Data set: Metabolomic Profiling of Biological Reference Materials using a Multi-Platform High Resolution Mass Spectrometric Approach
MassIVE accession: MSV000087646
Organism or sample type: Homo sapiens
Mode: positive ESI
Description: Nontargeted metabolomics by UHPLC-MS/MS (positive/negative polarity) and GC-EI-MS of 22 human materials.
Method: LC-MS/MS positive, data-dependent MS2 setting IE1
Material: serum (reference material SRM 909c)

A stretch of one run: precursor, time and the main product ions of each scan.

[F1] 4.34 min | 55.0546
51.0233=2  53.0026=15  53.0389=37  55.0545=100

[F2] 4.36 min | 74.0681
54.0422=3  55.9347=7  56.0579=100  57.0339=4  74.0681=27

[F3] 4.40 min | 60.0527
59.9304=1  60.0447=56  60.0528=100  60.0810=46

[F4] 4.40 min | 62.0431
50.8866=2  54.9285=3  55.8475=2  57.6419=2  59.5213=2
62.0432=100

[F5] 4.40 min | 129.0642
55.9347=100  56.9651=3  57.0338=3  57.0523=4  59.9305=3
70.9578=7  71.9294=2  72.9370=2  83.0489=2  84.0444=5
87.9935=2  88.9685=19  90.9477=3  101.0251=3  101.0693=50
105.9346=2  106.0044=5  106.9789=4  118.9675=2  129.0643=25

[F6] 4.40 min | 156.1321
54.0338=4  55.9347=5  86.0789=6  90.9472=5  100.0757=15
103.1037=4  110.0714=12  110.8691=4  111.0748=8  112.8661=4
114.0664=5  132.9587=5  138.0553=5  138.0913=6  156.1330=100

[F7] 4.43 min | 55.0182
51.0233=5  53.0026=43  53.0390=100  55.0183=14

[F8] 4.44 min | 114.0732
68.0496=3  72.0808=5  72.9372=100  73.0469=5  86.0712=4
90.9477=65  91.0574=23  108.9583=17

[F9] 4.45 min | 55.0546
51.0233=3  53.0026=16  53.0389=33  55.0546=100

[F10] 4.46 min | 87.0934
53.0026=2  56.0498=3  57.0532=5  57.0576=11  58.0548=2
58.0610=16  58.0654=4  59.0687=6  68.0578=2  69.0700=18
70.0733=100

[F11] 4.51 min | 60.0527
59.9305=4  59.9612=1  60.0447=54  60.0528=100  60.0811=42

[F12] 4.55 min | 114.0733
55.9347=3  71.9294=3  72.0809=5  72.9372=100  73.0468=5
86.0714=3  90.9477=63  91.0574=20  108.9584=18

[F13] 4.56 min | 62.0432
53.4972=3  62.0433=100

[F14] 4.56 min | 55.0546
51.0233=2  52.9115=1  53.0026=18  53.0390=37  55.0546=100

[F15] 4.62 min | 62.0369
54.5389=4  62.0369=100

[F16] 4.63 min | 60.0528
54.0058=1  60.0528=100

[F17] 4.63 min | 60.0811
50.9907=2  54.0058=3  60.0811=100

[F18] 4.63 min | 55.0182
51.0234=3  53.0026=38  53.0390=100  55.0183=16

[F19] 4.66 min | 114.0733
68.0496=2  72.0809=5  72.9372=100  73.0468=5  86.0713=3
90.9477=60  91.0574=23  108.9583=16

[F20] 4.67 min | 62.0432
52.0799=2  56.5896=3  57.0960=3  62.0433=100

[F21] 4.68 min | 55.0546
51.0233=1  51.9529=1  53.0026=17  53.0389=38  55.0546=100

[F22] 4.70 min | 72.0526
53.0390=3  54.0423=6  55.0546=100  56.0498=4  57.0576=32
72.0525=7

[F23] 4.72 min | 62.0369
52.9376=4  62.0369=100

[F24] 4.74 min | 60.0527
54.0058=1  60.0528=100

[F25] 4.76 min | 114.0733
68.0496=2  72.0809=6  72.9372=100  73.0468=7  86.0712=4
90.9477=62  91.0574=25  108.9583=18

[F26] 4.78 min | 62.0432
57.7569=2  58.9283=2  59.5214=3  62.0433=100

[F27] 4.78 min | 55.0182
51.0233=4  53.0026=44  53.0390=100  55.0182=14

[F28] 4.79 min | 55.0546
51.0233=2  53.0026=18  53.0390=37  55.0546=100

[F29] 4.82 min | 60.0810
54.0058=2  60.0811=100

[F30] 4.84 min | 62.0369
59.7591=4  62.0369=100

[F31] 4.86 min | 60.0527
54.0060=1  60.0528=100

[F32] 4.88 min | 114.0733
68.0495=2  72.0808=5  72.9371=100  73.0468=5  86.0712=3
90.9476=63  91.0573=22  108.9583=15

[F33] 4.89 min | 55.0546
51.0233=1  53.0026=16  53.0390=38  55.0546=100

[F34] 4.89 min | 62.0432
54.3679=2  55.1857=3  62.0432=100

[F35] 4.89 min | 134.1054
53.9394=2  74.9374=4  86.0964=100  87.0997=22  88.0969=7
88.1028=45  92.9002=5  92.9481=3  115.9641=6  116.9725=2
134.1073=3

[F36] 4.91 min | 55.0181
51.0233=4  53.0026=45  53.0389=100  55.0182=16

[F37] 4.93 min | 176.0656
55.9345=5  70.0651=6  77.0248=5  112.0755=5  129.0787=5
130.0862=6  158.0812=10  158.1290=17  176.0661=100

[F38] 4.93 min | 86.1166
53.0025=45  55.0181=15  69.0335=22  69.0700=100

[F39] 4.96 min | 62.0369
51.9269=4  62.0369=100

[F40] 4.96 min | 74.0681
54.0423=4  55.9347=2  56.0579=100  57.0338=4  57.0451=3
74.0681=27

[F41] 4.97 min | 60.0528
56.0297=1  60.0528=100

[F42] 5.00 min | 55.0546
51.0234=2  53.0026=16  53.0389=38  55.0546=100

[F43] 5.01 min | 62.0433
52.3023=3  62.0433=100

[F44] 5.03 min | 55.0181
51.0233=5  53.0026=42  53.0390=100  55.0182=17

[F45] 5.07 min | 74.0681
54.0424=3  55.9346=4  56.0579=100  57.0338=3  63.9895=2
74.0681=25

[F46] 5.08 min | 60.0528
53.9415=1  60.0528=100

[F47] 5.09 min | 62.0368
59.5213=6  62.0369=100

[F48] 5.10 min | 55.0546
51.0234=2  53.0026=19  53.0389=41  55.0546=100

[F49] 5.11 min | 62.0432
62.0321=21  62.0369=66  62.0432=100

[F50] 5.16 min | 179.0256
59.0494=21  79.0542=25  105.0704=29  107.0851=24  119.0855=20
161.0601=27  161.0963=27  179.0247=100

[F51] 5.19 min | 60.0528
54.0059=1  60.0528=100
